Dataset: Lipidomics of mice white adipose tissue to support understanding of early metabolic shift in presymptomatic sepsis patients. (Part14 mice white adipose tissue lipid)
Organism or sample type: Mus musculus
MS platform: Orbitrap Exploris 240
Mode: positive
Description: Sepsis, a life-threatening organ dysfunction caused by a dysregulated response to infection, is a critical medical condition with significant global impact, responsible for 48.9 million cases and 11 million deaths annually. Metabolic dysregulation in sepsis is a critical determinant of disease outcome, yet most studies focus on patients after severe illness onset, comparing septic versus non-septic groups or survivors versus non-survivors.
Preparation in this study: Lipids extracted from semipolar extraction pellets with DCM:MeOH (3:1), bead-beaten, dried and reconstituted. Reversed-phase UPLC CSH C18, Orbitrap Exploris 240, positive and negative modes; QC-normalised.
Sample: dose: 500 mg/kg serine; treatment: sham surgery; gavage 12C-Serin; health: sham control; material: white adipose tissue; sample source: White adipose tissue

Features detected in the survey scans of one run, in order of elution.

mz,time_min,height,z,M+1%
1113.426,13.48,2.5e5,-,-
1166.281,13.48,2.2e5,-,-
695.524,13.48,1.9e5,-,-
242.121,13.48,1.8e5,-,-
853.136,13.48,1.7e5,-,-
626.536,13.49,1.2e6,1,43
911.345,13.49,3.7e5,-,-
1101.616,13.49,3.6e5,-,-
631.491,13.49,3.6e5,-,-
921.186,13.49,3.1e5,-,-
800.455,13.49,3.0e5,-,-
632.494,13.49,3.0e5,-,-
792.165,13.49,2.9e5,-,-
647.465,13.49,2.9e5,-,-
879.158,13.49,2.9e5,-,-
783.873,13.49,2.8e5,-,-
682.597,13.49,2.8e5,-,-
668.582,13.49,2.4e5,-,-
1124.832,13.49,2.3e5,-,-
950.374,13.49,2.3e5,-,-
760.463,13.49,2.2e5,-,-
625.238,13.49,1.8e5,-,-
572.437,13.49,1.6e5,-,-
991.187,13.50,1.9e6,1,65
990.184,13.50,1.7e6,-,-
989.188,13.50,1.7e6,-,-
1006.166,13.50,1.6e6,1,98
1005.166,13.50,1.5e6,-,-
967.212,13.50,1.4e6,1,86
1176.291,13.50,6.0e5,1,111
1011.249,13.50,4.3e5,-,-
1101.819,13.50,3.9e5,-,-
1086.348,13.50,3.9e5,-,-
1179.295,13.50,3.8e5,1,52
1084.345,13.50,3.4e5,1,102
877.159,13.50,3.3e5,-,-
1175.282,13.50,3.2e5,-,-
1125.236,13.50,2.7e5,-,-
1141.205,13.50,2.7e5,-,-
1025.263,13.50,2.7e5,-,-
800.599,13.50,2.6e5,-,-
808.602,13.50,2.5e5,-,-
1125.031,13.50,2.4e5,-,-
921.019,13.50,2.4e5,3,115
1010.252,13.50,2.4e5,-,-
940.698,13.50,2.2e5,-,-
825.332,13.50,2.1e5,-,-
1174.284,13.50,2.0e5,-,-
1090.207,13.50,1.9e5,-,-
295.957,13.50,1.8e5,-,-
596.223,13.50,1.5e5,-,-
1119.223,13.51,6.4e5,1,89
368.425,13.51,6.2e5,-,-
950.205,13.51,5.6e5,-,-
1118.223,13.51,5.1e5,-,-
1148.251,13.51,3.8e5,-,-
969.555,13.51,3.5e5,-,-
808.748,13.51,2.4e5,-,-
1148.450,13.51,2.2e5,-,-
614.484,13.51,2.2e5,-,-
776.235,13.51,1.9e5,-,-
960.049,13.51,1.9e5,-,-
258.098,13.51,1.8e5,-,-
1157.183,13.51,1.5e5,-,-
1137.042,13.52,2.6e5,-,-
965.784,13.52,2.1e5,-,-
702.413,13.52,2.0e5,-,-
1102.208,13.52,1.8e5,-,-
1159.458,13.52,1.7e5,-,-
624.556,13.53,1.4e6,1,44
862.287,13.53,9.6e5,1,79
1000.290,13.53,6.6e5,1,51
998.292,13.53,6.1e5,-,-
1159.859,13.53,3.7e5,-,-
569.433,13.53,3.5e5,-,-
576.535,13.53,2.1e5,-,-
1222.247,13.53,2.1e5,-,-
1340.334,13.53,1.6e5,-,-
1159.657,13.53,1.5e5,-,-
980.333,13.54,1.3e6,1,81
817.192,13.54,1.1e6,1,76
548.504,13.54,1.0e6,1,40
945.198,13.54,7.0e5,1,91
1284.275,13.54,2.4e5,1,122
951.287,13.54,2.2e5,-,-
821.192,13.54,2.1e5,-,-
1342.334,13.54,2.0e5,-,-
1160.260,13.54,1.6e5,-,-
709.617,13.55,8.5e5,-,-
681.586,13.55,4.7e5,-,-
716.583,13.55,3.2e5,-,-
1448.161,13.55,2.9e5,-,-
752.562,13.55,2.6e5,-,-
659.513,13.55,2.6e5,-,-
556.442,13.55,2.2e5,-,-
239.149,13.55,1.8e5,-,-
1060.255,13.56,9.2e5,1,62
1007.343,13.56,7.9e5,-,-
1058.255,13.56,7.8e5,1,100
890.234,13.56,6.7e5,-,-
